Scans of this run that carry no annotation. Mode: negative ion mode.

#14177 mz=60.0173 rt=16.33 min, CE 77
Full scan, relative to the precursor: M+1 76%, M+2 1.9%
strong (>30%): 60.0173

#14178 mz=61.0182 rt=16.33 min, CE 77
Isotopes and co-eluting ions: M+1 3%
strong (>30%): 61.0182
weak (<5%): 53.0344 58.0705

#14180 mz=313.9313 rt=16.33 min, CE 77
strong (>30%): 61.9884
medium (5-30%): 61.4374 158.9414

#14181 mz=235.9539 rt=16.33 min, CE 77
strong (>30%): 59.0106 62.3159 62.7219 155.2151 184.9903 198.2794

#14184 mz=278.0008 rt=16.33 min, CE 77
strong (>30%): 55.9469 262.6702

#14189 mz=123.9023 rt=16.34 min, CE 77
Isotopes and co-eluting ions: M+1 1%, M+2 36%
strong (>30%): 123.9023
weak (<5%): 41.0145 82.0410 94.0299

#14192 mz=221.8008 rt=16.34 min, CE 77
strong (>30%): 123.9023
medium (5-30%): 57.2626 58.7682 76.5234 80.5876 126.9840 201.3355 221.8011
weak (<5%): 134.4829 206.3930

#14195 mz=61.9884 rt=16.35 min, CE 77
strong (>30%): 61.9885
medium (5-30%): 45.9935

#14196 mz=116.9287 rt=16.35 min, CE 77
strong (>30%): 99.9260 116.9287
weak (<5%): 73.0296 90.0099

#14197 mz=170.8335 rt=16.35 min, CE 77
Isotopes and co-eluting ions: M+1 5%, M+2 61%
strong (>30%): 170.8341
medium (5-30%): 62.8837

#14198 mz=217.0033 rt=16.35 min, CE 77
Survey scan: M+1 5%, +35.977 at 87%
strong (>30%): 59.0139
medium (5-30%): 114.9365 116.9352 174.9930

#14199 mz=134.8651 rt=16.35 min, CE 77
strong (>30%): 134.8658
medium (5-30%): 99.9261
weak (<5%): 133.1638

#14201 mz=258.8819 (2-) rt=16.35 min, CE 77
strong (>30%): 78.9592 340.8293
medium (5-30%): 114.6096 171.2172 211.1470 413.0501

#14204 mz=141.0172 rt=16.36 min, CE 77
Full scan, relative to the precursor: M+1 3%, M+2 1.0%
strong (>30%): 59.0140

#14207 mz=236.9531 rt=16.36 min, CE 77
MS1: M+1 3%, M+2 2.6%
strong (>30%): 99.9260 116.9287
medium (5-30%): 76.9701 100.9343
weak (<5%): 77.8810 103.1059 114.9367 159.8929 208.1872 218.8587

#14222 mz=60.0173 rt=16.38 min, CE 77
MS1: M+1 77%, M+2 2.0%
strong (>30%): 60.0173

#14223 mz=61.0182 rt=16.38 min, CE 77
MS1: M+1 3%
strong (>30%): 61.0182
weak (<5%): 60.9933

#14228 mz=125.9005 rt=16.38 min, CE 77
strong (>30%): 125.9000
weak (<5%): 41.2871 42.4764 56.5179 75.7305

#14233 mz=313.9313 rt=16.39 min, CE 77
strong (>30%): 61.9885
medium (5-30%): 63.8835 226.1449 267.8960

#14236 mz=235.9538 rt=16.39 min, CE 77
strong (>30%): 61.9884 89.9661 94.0882 103.0455 234.2056

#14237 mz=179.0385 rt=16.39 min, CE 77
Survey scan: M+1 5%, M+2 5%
strong (>30%): 94.7467

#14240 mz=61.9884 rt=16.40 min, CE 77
strong (>30%): 61.9885
medium (5-30%): 45.9935

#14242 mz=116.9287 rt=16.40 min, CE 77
strong (>30%): 99.9260 116.9287
weak (<5%): 73.0297 90.0104

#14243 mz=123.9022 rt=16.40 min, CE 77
strong (>30%): 123.9023
weak (<5%): 41.0145 65.0358 66.7593

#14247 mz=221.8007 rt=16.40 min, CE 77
strong (>30%): 123.9024
medium (5-30%): 56.8297 64.7466 80.7571 198.0623 221.8012

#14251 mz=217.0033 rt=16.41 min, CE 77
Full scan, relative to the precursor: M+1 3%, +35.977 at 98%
strong (>30%): 59.0140
medium (5-30%): 69.0854 116.9347 174.9932

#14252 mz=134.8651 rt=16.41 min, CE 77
strong (>30%): 134.8658
medium (5-30%): 99.9259
weak (<5%): 46.9016 117.0078

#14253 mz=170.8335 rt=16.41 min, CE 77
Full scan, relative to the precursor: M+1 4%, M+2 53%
strong (>30%): 57.0241 79.6124 170.8342
medium (5-30%): 81.8235 139.7307

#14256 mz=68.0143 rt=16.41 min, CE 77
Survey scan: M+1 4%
strong (>30%): 50.0038 68.0143

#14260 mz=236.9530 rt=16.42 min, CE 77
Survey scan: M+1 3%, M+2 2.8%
strong (>30%): 116.9287
medium (5-30%): 99.9260
weak (<5%): 76.9706 100.9345 114.9369 162.9160 177.9020

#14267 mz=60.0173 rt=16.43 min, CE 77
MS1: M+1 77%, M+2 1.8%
strong (>30%): 60.0173
weak (<5%): 59.9856

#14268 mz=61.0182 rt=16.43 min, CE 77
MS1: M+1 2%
strong (>30%): 61.0182

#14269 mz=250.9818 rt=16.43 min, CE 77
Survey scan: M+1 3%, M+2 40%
strong (>30%): 53.2450 79.4619 80.7824 89.8335 107.3050 121.0014 152.5876 152.6035 196.9947 232.0690

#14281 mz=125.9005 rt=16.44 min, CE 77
strong (>30%): 125.9000
weak (<5%): 42.6372

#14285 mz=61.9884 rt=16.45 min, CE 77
strong (>30%): 61.9885
medium (5-30%): 45.9936

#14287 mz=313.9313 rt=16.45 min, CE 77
strong (>30%): 61.9885
medium (5-30%): 55.2945 56.1923 56.2337 99.7445

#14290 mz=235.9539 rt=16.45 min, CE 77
strong (>30%): 55.1695 56.6025 59.1403 61.0023 79.8445 93.9444 136.3364

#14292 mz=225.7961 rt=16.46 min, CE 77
strong (>30%): 125.9001 127.8978 225.7965
medium (5-30%): 123.9022

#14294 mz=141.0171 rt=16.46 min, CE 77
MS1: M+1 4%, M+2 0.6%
strong (>30%): 59.0140

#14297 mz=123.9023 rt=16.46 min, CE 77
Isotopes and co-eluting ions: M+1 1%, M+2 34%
strong (>30%): 123.9023
weak (<5%): 41.0146 86.7769 100.8234 118.5406

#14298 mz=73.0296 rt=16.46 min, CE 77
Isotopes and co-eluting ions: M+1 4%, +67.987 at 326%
strong (>30%): 73.0296
medium (5-30%): 44.6940

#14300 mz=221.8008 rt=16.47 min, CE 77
strong (>30%): 123.9024
medium (5-30%): 54.5394 66.7886 221.8009

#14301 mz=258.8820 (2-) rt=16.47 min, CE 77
strong (>30%): 78.9593 340.8276
medium (5-30%): 117.4568 186.6163 502.2487

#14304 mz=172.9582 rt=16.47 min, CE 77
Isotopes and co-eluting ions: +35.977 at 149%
strong (>30%): 154.9477
medium (5-30%): 76.9702 172.9587
weak (<5%): 136.9377 154.9724

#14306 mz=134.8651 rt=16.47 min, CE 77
strong (>30%): 134.8658
medium (5-30%): 99.9259
weak (<5%): 43.0449 78.0255

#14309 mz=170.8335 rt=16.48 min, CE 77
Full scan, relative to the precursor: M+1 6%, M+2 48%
strong (>30%): 47.9377 97.9588 158.1588 170.8343

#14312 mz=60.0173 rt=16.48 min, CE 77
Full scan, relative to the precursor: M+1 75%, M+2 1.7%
strong (>30%): 60.0173

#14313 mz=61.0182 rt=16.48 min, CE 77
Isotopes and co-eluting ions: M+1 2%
strong (>30%): 61.0182
weak (<5%): 60.9932

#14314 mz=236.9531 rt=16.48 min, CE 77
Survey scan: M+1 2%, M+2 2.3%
strong (>30%): 99.9258 116.9287
medium (5-30%): 100.9338
weak (<5%): 50.9637 69.0978 76.9704 114.9370 144.9049 150.9936 162.9159

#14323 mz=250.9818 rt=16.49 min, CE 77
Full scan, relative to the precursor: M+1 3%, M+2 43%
strong (>30%): 84.7842 95.1135 120.4861 150.3342 238.1830

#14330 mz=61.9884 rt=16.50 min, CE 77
strong (>30%): 61.9885
medium (5-30%): 45.9935

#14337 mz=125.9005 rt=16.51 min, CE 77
strong (>30%): 125.9000
weak (<5%): 42.0902 51.0722 61.4887 69.8323 95.4660

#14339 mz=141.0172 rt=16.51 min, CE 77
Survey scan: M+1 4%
strong (>30%): 59.0140

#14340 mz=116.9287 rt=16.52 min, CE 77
strong (>30%): 99.9260 116.9287
weak (<5%): 63.4351 73.0296

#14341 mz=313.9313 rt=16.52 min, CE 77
strong (>30%): 61.9885
medium (5-30%): 72.9867 101.9596 102.1354 200.0168 270.6999

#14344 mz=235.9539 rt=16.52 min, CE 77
strong (>30%): 66.3186 76.9381 105.3121 127.7292 132.1901 133.4559 142.7492 146.6806 218.0980 221.2715

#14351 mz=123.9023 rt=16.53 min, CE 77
strong (>30%): 123.9023
weak (<5%): 41.0147 62.0530 82.0413

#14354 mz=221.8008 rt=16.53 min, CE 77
strong (>30%): 123.9023
medium (5-30%): 169.9134 184.9294 221.8007

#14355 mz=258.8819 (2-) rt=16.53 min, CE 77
strong (>30%): 78.9593 340.8308
medium (5-30%): 56.9338 71.8531 117.7164 297.8754 315.6332

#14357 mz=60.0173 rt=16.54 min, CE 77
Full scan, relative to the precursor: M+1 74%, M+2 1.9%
strong (>30%): 60.0173
weak (<5%): 59.9856

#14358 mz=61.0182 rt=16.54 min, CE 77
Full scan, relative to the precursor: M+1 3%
strong (>30%): 61.0182
weak (<5%): 60.9933

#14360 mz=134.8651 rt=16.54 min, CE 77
strong (>30%): 134.8657
medium (5-30%): 99.9261
weak (<5%): 58.6609 68.4415 80.5912 85.4117 86.1803 129.5113

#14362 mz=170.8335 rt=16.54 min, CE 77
strong (>30%): 43.1865 44.4125 45.3371 66.5787 100.1573 132.8792 162.2687 163.7003 170.8332

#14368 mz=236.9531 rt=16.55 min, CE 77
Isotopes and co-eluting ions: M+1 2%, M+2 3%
strong (>30%): 99.9260 116.9287
medium (5-30%): 100.9342
weak (<5%): 76.9700 114.9366 162.9172

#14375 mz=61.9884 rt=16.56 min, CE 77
strong (>30%): 61.9885
medium (5-30%): 45.9935

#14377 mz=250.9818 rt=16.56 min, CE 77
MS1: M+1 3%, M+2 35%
strong (>30%): 107.9244 147.8963 159.0874 196.9942

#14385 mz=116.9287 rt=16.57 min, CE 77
strong (>30%): 99.9259 116.9287
weak (<5%): 73.0297

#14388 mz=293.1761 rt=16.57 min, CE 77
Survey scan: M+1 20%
strong (>30%): 220.1470 221.1547 236.1054 274.8810
medium (5-30%): 192.1161 214.9180

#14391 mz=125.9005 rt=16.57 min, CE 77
strong (>30%): 125.9001
weak (<5%): 41.9685 44.0390 78.2481 95.5531

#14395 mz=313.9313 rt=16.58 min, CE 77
strong (>30%): 61.9885
medium (5-30%): 70.5538 93.6423 142.2098 200.4780 209.6846 210.6459 255.3038

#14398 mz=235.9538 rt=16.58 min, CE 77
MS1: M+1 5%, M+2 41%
strong (>30%): 70.1543 142.0368 184.2815

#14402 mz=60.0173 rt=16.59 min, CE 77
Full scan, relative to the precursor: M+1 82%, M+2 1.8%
strong (>30%): 60.0173
weak (<5%): 59.9854

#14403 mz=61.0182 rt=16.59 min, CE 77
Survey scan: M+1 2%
strong (>30%): 61.0182
weak (<5%): 60.9934

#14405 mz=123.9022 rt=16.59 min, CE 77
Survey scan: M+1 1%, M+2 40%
strong (>30%): 123.9023
weak (<5%): 41.0147 82.0410 91.8839 94.0296 115.9027

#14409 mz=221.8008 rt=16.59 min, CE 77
strong (>30%): 123.9024
medium (5-30%): 53.6452 58.2520 61.6368 78.5116 107.4959 147.5637 167.3393 221.8018

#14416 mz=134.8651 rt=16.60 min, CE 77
strong (>30%): 134.8658
medium (5-30%): 99.9259
weak (<5%): 44.9181

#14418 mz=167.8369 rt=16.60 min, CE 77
strong (>30%): 132.8680
medium (5-30%): 40.5431 52.8168 68.4414 159.7090 164.1723

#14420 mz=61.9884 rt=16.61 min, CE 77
strong (>30%): 61.9885
medium (5-30%): 45.9935

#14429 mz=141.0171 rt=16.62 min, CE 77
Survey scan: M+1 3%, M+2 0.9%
strong (>30%): 59.0140

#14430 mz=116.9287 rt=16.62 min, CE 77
strong (>30%): 99.9260 116.9287
weak (<5%): 59.0141 73.0298

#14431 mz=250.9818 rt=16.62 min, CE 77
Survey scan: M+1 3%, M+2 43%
strong (>30%): 58.5595 70.0290 118.7526 126.4372 161.0602 190.8952

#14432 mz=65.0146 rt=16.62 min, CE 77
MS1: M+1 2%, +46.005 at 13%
strong (>30%): 65.0147
weak (<5%): 57.8363

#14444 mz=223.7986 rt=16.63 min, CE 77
strong (>30%): 123.9024 125.9001
medium (5-30%): 66.3471 66.5945 78.3276 223.7992

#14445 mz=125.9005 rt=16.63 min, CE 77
strong (>30%): 125.9000
weak (<5%): 41.8325 50.3340 86.3765 90.4568 94.1748 96.8263

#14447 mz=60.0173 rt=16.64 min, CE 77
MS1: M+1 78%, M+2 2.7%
strong (>30%): 60.0173

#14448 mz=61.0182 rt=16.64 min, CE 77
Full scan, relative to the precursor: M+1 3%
strong (>30%): 61.0182
weak (<5%): 60.9933

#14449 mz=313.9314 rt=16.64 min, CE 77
strong (>30%): 61.9885
medium (5-30%): 53.4602 82.7986 291.2756

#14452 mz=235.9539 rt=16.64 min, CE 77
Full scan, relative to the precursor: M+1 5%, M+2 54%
strong (>30%): 53.3547 93.6383 106.7299

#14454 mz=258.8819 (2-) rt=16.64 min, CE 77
strong (>30%): 78.9592
medium (5-30%): 66.9709 68.0539 85.5084 94.3404 129.5888 131.3006 146.4536 340.8272 342.7059

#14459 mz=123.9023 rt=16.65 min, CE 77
strong (>30%): 123.9024
weak (<5%): 41.0146 83.0850 94.0303

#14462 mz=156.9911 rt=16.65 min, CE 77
strong (>30%): 59.0139
medium (5-30%): 129.0068

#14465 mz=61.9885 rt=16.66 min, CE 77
strong (>30%): 61.9885
medium (5-30%): 45.9935

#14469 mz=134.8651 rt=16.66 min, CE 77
strong (>30%): 134.8657
medium (5-30%): 99.9259
weak (<5%): 50.0297 84.9424

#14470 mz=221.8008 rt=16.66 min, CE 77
strong (>30%): 123.9024
medium (5-30%): 78.7341 91.2080 108.4907 114.3320 137.3064 159.6230 221.8013

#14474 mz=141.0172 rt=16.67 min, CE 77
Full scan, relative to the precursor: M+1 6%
strong (>30%): 59.0140

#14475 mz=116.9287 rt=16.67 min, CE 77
strong (>30%): 99.9260 116.9287
weak (<5%): 73.0298

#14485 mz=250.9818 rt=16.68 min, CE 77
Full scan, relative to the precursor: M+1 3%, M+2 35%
strong (>30%): 59.0576 116.1048 197.4847

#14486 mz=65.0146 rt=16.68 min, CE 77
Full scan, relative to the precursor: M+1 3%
strong (>30%): 65.0147
weak (<5%): 45.8499

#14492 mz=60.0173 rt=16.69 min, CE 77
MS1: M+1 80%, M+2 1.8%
strong (>30%): 60.0173
weak (<5%): 59.9856

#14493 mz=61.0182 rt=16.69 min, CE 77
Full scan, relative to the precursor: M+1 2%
strong (>30%): 61.0182
weak (<5%): 60.9932

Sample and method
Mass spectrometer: Thermo Orbitrap Exploris 240
This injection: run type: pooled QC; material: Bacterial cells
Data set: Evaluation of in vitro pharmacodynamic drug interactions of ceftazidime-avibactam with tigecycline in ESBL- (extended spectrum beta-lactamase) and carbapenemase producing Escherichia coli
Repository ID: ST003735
